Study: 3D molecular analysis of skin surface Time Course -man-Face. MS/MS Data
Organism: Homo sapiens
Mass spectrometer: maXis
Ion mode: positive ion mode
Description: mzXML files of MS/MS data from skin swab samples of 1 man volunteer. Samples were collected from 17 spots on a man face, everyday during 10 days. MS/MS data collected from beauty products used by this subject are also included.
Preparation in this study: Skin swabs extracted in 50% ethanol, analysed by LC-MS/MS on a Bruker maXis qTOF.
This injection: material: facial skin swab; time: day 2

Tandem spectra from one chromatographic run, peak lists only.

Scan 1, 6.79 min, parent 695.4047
151.1180;479
216.9286;388
227.1237;571
242.9235;408
266.1675;306
269.1501;357
275.1618;347
290.1308;439
360.8414;459
370.3013;367
424.8938;541
486.9306;326
492.8776;306
507.2977;377
522.8036;316
529.7985;286
615.3279;449
621.8521;479
644.7808;367
677.4012;408
679.4695;347
691.2501;337
692.4490;418
692.5066;469
693.3134;398
693.3937;408
693.4764;1000
693.8952;377

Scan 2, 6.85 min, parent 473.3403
79.9500;765
192.1780;687
199.1123;745
200.9589;608
226.9557;745
287.1349;687
293.1796;627
310.2454;843
329.1755;824
359.3080;569
407.1694;687
427.1639;941
435.3183;530
446.8842;883
464.1121;431
469.8927;275
470.2767;745
470.7775;1000
471.2397;647
471.3088;412

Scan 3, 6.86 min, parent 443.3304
93.0729;175
107.9687;204
141.0214;214
145.1016;219
197.1289;277
289.1856;219
289.9206;151
357.0931;223
376.3425;243
384.1543;165
387.3211;146
409.7719;233
441.2224;126
441.3394;199
443.3346;1000

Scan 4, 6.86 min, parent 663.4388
125.0935;873
184.8900;810
226.9467;651
243.1375;572
258.7324;699
263.1110;603
326.3398;476
381.0910;540
405.2079;619
438.9469;492
447.3135;524
459.3224;778
471.3002;540
489.3270;540
525.0814;540
527.8762;572
540.8500;476
559.1557;635
598.3205;540
609.8649;540
622.7705;460
625.4007;476
643.3917;588
647.4164;667
653.3295;667
660.4474;730
661.2999;492
661.4192;1000

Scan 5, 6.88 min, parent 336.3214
91.0525;556
97.0625;778
103.9899;1000
268.0965;852
279.1711;537
300.1901;407
316.3575;963
317.1723;741
319.2954;574
320.2849;407

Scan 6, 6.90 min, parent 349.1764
100.9937;19
111.0405;98
134.1283;96
138.9491;89
149.0089;156
149.1109;101
150.0140;29
213.0356;58
215.0944;77
232.1420;89
249.0978;79
278.0082;120
286.1407;106
309.2103;180
310.2066;163
334.2791;96
346.4174;77
347.1513;79
347.2106;91
347.2400;125
349.1772;1000

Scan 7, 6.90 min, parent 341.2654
235.1385;225
275.2045;154
299.1527;99
301.1630;154
337.4013;99
341.2686;1000

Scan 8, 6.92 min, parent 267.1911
128.9583;154
132.9852;161
155.0678;97
156.9920;130
163.0671;141
163.9910;141
174.9782;97
194.1281;47
203.1826;110
207.0592;94
220.9039;97
223.7499;127
223.7796;117
228.1356;97
238.8091;110
251.2953;47
265.0289;77
265.1779;137
265.2006;171
267.1945;1000

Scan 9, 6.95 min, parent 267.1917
223.1728;136
265.0938;232
265.1424;216
265.1931;496
265.2013;320
267.1900;1000

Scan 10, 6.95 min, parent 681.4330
94.9758;107
128.9516;132
163.1129;124
200.9477;118
226.9550;151
279.0980;91
285.2222;116
303.8738;107
308.8623;107
326.0883;91
326.1853;105
349.2054;116
357.1985;105
377.2930;99
381.2349;107
463.3065;127
475.3228;160
493.3244;174
493.3727;105
494.3457;99
620.7905;110
635.3900;138
663.4427;130
679.3244;107
679.3832;107
679.4254;121
679.4785;143
681.4260;1000

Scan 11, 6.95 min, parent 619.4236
200.9449;526
209.1005;596
226.9498;474
229.1438;860
276.9310;666
282.1391;544
321.2080;719
352.3402;1000
362.9162;544
402.8278;509
404.9597;684
412.2535;544
412.8397;562
424.3387;807
425.3027;491
435.3102;474
512.4344;491
535.2871;666
541.1974;526
551.1932;596
565.4048;824
570.2845;562
579.3124;719
583.8145;403
616.0293;562
616.2516;754
616.8199;474
617.3448;403

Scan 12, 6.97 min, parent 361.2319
133.1023;1000
171.1217;807
226.9471;562
276.7388;491
291.1112;667
312.9118;649
316.1875;702
359.2815;228

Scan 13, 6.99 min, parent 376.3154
167.0663;239
186.0365;197
227.1057;192
234.9739;26
272.2182;167
292.8695;154
311.1434;107
345.0447;85
374.2912;261
376.3171;1000

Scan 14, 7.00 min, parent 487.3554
223.7648;320
226.9617;254
248.8939;418
261.2130;238
273.0956;312
311.3822;229
311.7335;57
312.2960;90
327.1600;262
332.1431;287
352.8857;295
386.1938;295
423.2937;271
427.2667;238
457.2985;361
471.3260;303
483.9837;148
485.1973;344
485.2806;180
487.3605;1000

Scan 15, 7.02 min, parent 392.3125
145.1039;182
149.0204;202
192.8572;186
207.1527;236
215.0535;156
222.1480;182
236.1668;266
251.0871;171
262.1852;190
264.1896;163
276.1953;468
277.1891;171
290.7852;160
304.8353;182
314.1381;186
320.1350;202
325.2260;171
327.0987;167
327.2355;202
331.3020;205
332.6506;167
341.1773;194
374.3069;433
376.3191;217
377.3314;179
390.2563;198
390.2960;156
392.3085;1000

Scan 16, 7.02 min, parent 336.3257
117.9018;48
135.1236;476
135.1421;219
137.1392;467
252.2300;371
254.2348;400
302.2866;286
319.3040;1000
320.2988;200
321.2506;381
334.2548;390

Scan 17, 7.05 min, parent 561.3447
115.0312;363
119.0858;428
144.9288;571
165.0502;385
185.0874;593
213.8817;385
257.1084;363
258.0027;549
275.1582;286
277.1857;439
282.1048;461
288.9238;989
321.2345;439
336.2177;352
352.9078;330
354.9109;374
420.8726;539
465.1841;439
497.2522;297
499.3581;517
515.2263;319
534.8674;319
541.4513;593
546.3110;363
558.2753;428
558.8199;505
559.1174;341
559.3783;1000

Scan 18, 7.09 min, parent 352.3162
97.1017;352
101.0378;448
117.0703;124
128.1460;409
143.0852;428
147.0814;381
169.0556;333
210.1870;352
211.1634;162
214.1732;371
281.2167;343
295.2826;286
311.7055;295
331.3023;1000
335.2966;390
335.3109;495
336.2912;390
349.1942;162
352.3169;276

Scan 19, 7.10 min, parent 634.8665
90.9747;495
158.9658;453
226.9486;716
263.1337;463
265.1360;400
273.7112;463
280.1463;358
294.9407;442
319.1887;347
328.1437;463
344.8785;442
362.9338;1000
367.2438;368
380.0816;337
392.2959;463
392.3353;337
402.2168;579
417.2471;379
430.9279;432
432.9299;389
497.1819;326
503.2758;589
563.1870;579
573.0112;389
590.0780;347
602.8421;505
632.3134;389
632.4335;368

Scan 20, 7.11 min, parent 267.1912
211.1980;358
225.1364;275
229.2131;383
251.2228;458
264.9220;200
265.1262;317
267.1927;1000

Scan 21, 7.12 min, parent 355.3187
137.0950;500
177.1252;526
197.1625;658
213.2043;421
215.1763;105
245.2150;395
286.9056;395
289.7749;355
295.1834;290
295.2723;355
297.2455;474
313.2841;737
314.2970;382
314.6747;145
316.2229;671
331.2949;605
332.3028;460
333.1668;79
333.3158;395
336.2947;408
353.1968;645
353.2859;1000

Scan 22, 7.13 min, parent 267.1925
94.1086;68
95.8758;68
132.9851;220
136.9225;141
194.1345;316
195.9429;90
211.1977;271
234.2329;198
236.7710;164
237.1202;175
249.1480;226
249.1888;186
255.1272;203
265.0351;147
265.0901;226
265.1335;102
267.1909;1000

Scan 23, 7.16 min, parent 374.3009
119.0815;60
131.1053;28
169.1642;90
225.2857;58
256.1553;76
266.8269;82
269.1990;56
283.2394;52
284.1747;80
288.9115;82
295.1560;54
306.9867;78
321.6896;108
333.2358;46
334.8582;94
353.3420;22
356.1910;106
370.7993;50
371.0446;28
372.1724;58
372.3108;110
374.2997;1000

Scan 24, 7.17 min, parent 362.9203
158.9620;374
192.0208;385
226.9509;1000
262.0274;341
292.3486;417
322.2860;428
347.0514;55
361.1778;450
361.2357;517
361.2724;352

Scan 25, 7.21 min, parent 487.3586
253.2175;173
341.3580;157
386.2567;129
428.3210;129
471.3611;153
483.9316;59
485.1029;98
485.1110;125
485.2916;137
485.3109;122
487.3634;1000

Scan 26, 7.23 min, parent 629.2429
158.9609;539
189.0101;769
220.9311;846
233.9106;404
261.1071;615
264.9287;808
267.1915;635
284.1616;577
288.2018;654
293.2310;731
295.0913;865
327.2468;692
351.2019;539
407.3987;577
425.1593;442
440.8884;539
441.3524;404
442.3439;404
446.3336;789
489.3231;692
515.9459;635
549.9700;635
550.2501;673
611.4154;539
616.4150;1000
627.3240;923
627.3738;558
627.4137;635

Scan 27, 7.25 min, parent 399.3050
128.9494;100
144.8405;83
145.9180;118
151.0349;83
156.8426;93
195.2112;108
207.1367;86
216.9141;98
226.9529;81
239.2309;78
245.0002;91
255.0387;105
290.7551;110
319.1462;91
332.1797;110
342.7567;100
343.1990;137
351.1944;96
355.7595;93
364.8831;83
366.2834;115
379.2325;110
393.4401;83
396.1965;76
396.4065;76
397.1915;76
397.2232;108
399.3077;1000

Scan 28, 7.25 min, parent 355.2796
101.0398;39
108.0867;137
111.0638;201
177.1571;137
180.1605;102
191.8858;148
193.2004;141
219.2655;243
220.9337;88
247.8966;116
267.0483;106
270.8344;127
271.1260;137
309.3138;46
313.2973;243
321.2189;137
324.1685;141
331.3025;327
332.3121;113
335.2957;102
353.2786;99
353.3161;106
355.2816;1000

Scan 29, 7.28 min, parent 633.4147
158.9610;321
226.9590;275
235.1726;221
237.1055;275
257.1186;221
280.1500;252
288.9255;229
333.2690;282
362.9329;550
393.2746;275
400.8653;267
407.2704;244
420.8818;374
429.1701;336
430.9132;389
453.3453;420
458.2402;252
489.2044;267
565.3418;305
595.2728;221
599.4416;321
613.3358;260
628.4364;237
629.8442;305
631.3235;298
631.4236;382
631.4886;336
633.4141;1000

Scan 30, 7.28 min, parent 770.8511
121.1036;386
206.8934;346
226.9590;307
239.1664;402
299.2015;354
318.1729;346
374.9274;370
391.1776;339
423.3516;307
430.9118;441
498.9083;669
515.8874;244
529.5839;252
566.8838;1000
634.8390;276
634.8779;575
637.0474;291
657.4218;291
676.4026;315
687.8069;228
702.8738;244
703.4232;283
703.8032;228
722.4528;228
728.3815;370
750.8926;291
759.4411;244
768.5510;236

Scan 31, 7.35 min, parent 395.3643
128.9495;115
133.0979;103
145.1066;97
160.1299;109
180.1766;136
191.1835;124
202.8369;109
202.9617;112
203.1829;118
208.1722;142
217.1840;109
221.2238;103
225.0979;151
226.9440;112
243.1627;127
246.1169;172
261.0268;109
269.2287;121
275.2744;121
297.2639;157
301.2188;124
309.2755;109
339.2873;133
353.3350;112
361.0460;151
371.2675;148
393.2280;236
395.3686;1000

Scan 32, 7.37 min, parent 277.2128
155.8124;644
215.1473;400
224.0212;155
226.1053;689
238.9694;1000
275.0004;844
275.1375;955
277.2122;844

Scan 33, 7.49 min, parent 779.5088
125.0959;208
146.9802;182
220.9321;241
226.9456;396
230.9280;214
257.1791;198
334.1524;273
365.1684;182
378.8761;187
404.8959;289
473.3120;208
498.8923;219
510.2296;251
614.4697;241
625.8146;246
643.3368;273
676.8683;203
691.5229;219
706.9323;219
710.3124;193
725.7463;214
733.3475;198
746.2584;342
767.7344;203
776.2892;187
777.3516;241
777.5652;235
779.5126;1000

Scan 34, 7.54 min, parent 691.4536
111.0805;344
181.0242;213
193.1168;328
223.1311;205
226.9407;377
233.1470;353
252.8754;312
297.2729;238
346.2585;229
362.9199;271
376.3222;394
392.2919;492
395.2223;238
420.8935;262
503.4052;271
517.3478;205
524.3337;303
528.4067;246
624.8285;262
634.3969;229
634.6075;238
688.4221;262
688.4638;213
688.5056;443
689.4357;229
689.4930;246
689.8641;271
691.4462;1000

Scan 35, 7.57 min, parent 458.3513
223.0570;725
269.7645;98
297.2595;706
320.8659;902
332.6805;451
376.3119;686
409.3292;647
417.3327;862
446.3294;862
455.0459;412
455.2710;902
455.3389;1000

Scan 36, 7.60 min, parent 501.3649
158.9662;265
226.9498;1000
227.1242;381
227.9468;218
230.9223;252
258.1507;374
291.7983;184
362.9182;340
363.2773;204
438.3519;252
456.8273;259
499.3732;197
499.4043;102

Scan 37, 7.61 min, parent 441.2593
271.1559;162
297.2736;152
355.0209;49
369.3070;142
373.2263;172
373.7532;240
376.3197;392
424.2617;152
432.8976;162
437.2150;123
441.2581;1000

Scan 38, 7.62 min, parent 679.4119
126.8922;215
226.9503;581
233.0716;355
233.7405;495
285.2064;237
294.9311;344
305.2220;548
309.1219;226
326.2723;376
351.1055;355
363.2203;258
371.4194;54
408.2755;538
410.0207;54
424.3191;355
474.9377;258
526.2006;344
539.3342;495
540.9022;258
542.9084;269
545.2807;269
561.1119;290
564.8378;495
610.9088;376
644.4235;237
676.4343;355
677.4318;398
679.4169;1000

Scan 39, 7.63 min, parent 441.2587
219.1329;128
219.1683;185
288.9153;74
293.1356;132
387.1257;140
439.3186;123
439.4771;62
441.2638;1000

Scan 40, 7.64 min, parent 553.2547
209.1871;146
226.9500;131
353.0395;124
393.2232;187
482.3088;180
509.3175;127
522.5266;150
535.3843;165
537.3894;120
537.5048;116
550.1942;131
551.4040;79
553.2540;1000

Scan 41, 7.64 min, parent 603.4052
158.9660;677
212.1886;237
227.9525;441
234.1147;365
243.9330;323
271.1622;452
276.1998;516
323.7781;312
331.0237;365
362.9241;559
379.2172;419
382.7679;269
383.1223;495
396.3314;441
427.3578;247
456.3504;258
464.3228;409
485.2593;495
503.3298;387
533.3370;409
533.8381;398
546.1541;516
559.3964;323
565.3339;333
581.1108;301
600.4238;473
601.4655;387
603.4041;1000

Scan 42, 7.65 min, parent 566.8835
149.0189;432
226.9552;296
227.9586;224
270.3075;176
301.2119;232
362.9230;1000
427.2878;440
429.8671;96
430.9106;464
441.1184;144
492.8649;200
524.9634;200
547.3455;192
549.4149;312
551.4367;216
558.1497;88
564.2554;176
564.4304;312
564.4966;256
565.3514;264
565.3703;184

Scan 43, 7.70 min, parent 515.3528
158.9559;85
194.9945;79
202.1119;107
226.9517;231
229.2043;62
238.8925;70
272.0478;110
279.1780;121
313.1270;132
328.8618;144
381.2935;76
382.3280;93
385.2367;130
396.8586;93
397.2909;121
445.2706;99
447.9120;104
468.8799;90
469.3541;127
478.3961;79
482.1209;85
497.3390;85
499.3637;118
509.1109;76
512.4349;85
513.3558;96
513.7830;130
515.3514;1000

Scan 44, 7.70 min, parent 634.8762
141.9876;371
147.1154;345
158.9645;448
159.0839;405
226.9511;552
227.9646;233
279.1082;388
289.1082;293
310.9157;259
332.8912;354
337.0316;586
362.9246;1000
430.9126;216
431.0523;336
432.9303;224
468.4060;241
472.3946;190
495.3512;310
497.1247;164
498.9065;328
529.3365;284
539.3613;293
619.6313;431
626.1434;284
631.5836;164
632.4341;259
632.4742;284
633.1301;284

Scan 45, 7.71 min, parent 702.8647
90.9767;483
158.9685;396
179.7974;505
187.1463;461
226.9560;450
229.0718;494
291.1524;494
293.2140;561
294.6881;483
294.9376;374
307.1162;539
374.2603;319
388.9998;428
430.9128;374
435.3604;396
453.3664;461
479.3673;363
498.8947;439
537.3710;341
552.2877;428
566.8901;703
653.7068;330
659.0864;341
659.2852;1000
660.3062;483
699.4171;406
699.8329;539
701.3027;539

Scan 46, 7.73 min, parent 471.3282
122.9701;172
133.1024;172
134.9989;230
147.0018;201
163.8076;103
166.9044;162
231.1972;167
239.2339;172
252.1387;98
316.2479;211
321.2438;206
325.2156;221
336.9376;201
363.2766;304
387.9287;240
390.8074;211
402.3367;157
437.2933;177
437.3599;78
450.8060;123
451.3428;69
451.3766;132
453.3874;44
455.3431;98
468.7418;191
469.2763;118
471.3252;1000

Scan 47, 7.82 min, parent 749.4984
205.0764;351
211.0996;290
238.1298;438
270.9783;298
315.0383;281
331.1391;324
345.2000;298
352.1794;438
359.3004;447
362.9312;324
367.2741;360
383.2075;404
387.2113;386
399.2325;298
411.3648;307
447.2334;333
465.2962;324
473.1339;263
491.3322;377
601.6940;333
602.4509;307
648.4498;307
669.2617;430
703.4326;290
710.3980;684
747.2636;290
747.4105;290
749.4909;1000

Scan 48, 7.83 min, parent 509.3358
158.9607;256
260.1364;150
291.0908;319
374.2796;250
375.8908;144
445.3288;225
453.3441;319
469.3276;256
499.7722;119
503.0389;181
506.3879;188
507.3422;181
507.4096;288
509.3428;1000

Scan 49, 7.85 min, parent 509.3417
161.2095;100
197.1318;145
255.1085;108
257.2365;149
267.2629;152
293.9333;149
303.2185;141
377.4554;178
397.1120;152
420.2121;126
427.0613;100
435.3144;123
453.3194;138
454.3370;126
458.1631;93
465.3437;260
472.4547;52
472.8009;171
506.3524;112
507.2879;126
507.3158;119
507.3675;97
507.7686;152
509.3431;1000

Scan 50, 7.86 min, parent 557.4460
173.0826;760
213.1666;800
220.9396;380
226.9464;820
279.3142;760
294.9510;380
301.2067;1000
302.2315;840
303.7906;540
304.2764;340
305.1484;740
359.3006;320
375.2122;820
396.7869;740
423.3349;360
448.0464;580
464.2796;760
525.3507;940
555.3926;780
555.8242;820

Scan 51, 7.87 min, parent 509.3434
226.9453;132
242.9239;88
250.1928;135
308.7683;24
308.8873;78
358.2493;122
471.2751;118
493.3381;91
495.4002;142
496.9474;84
506.3287;145
506.4427;139
507.1551;61
507.3146;139
509.3431;1000
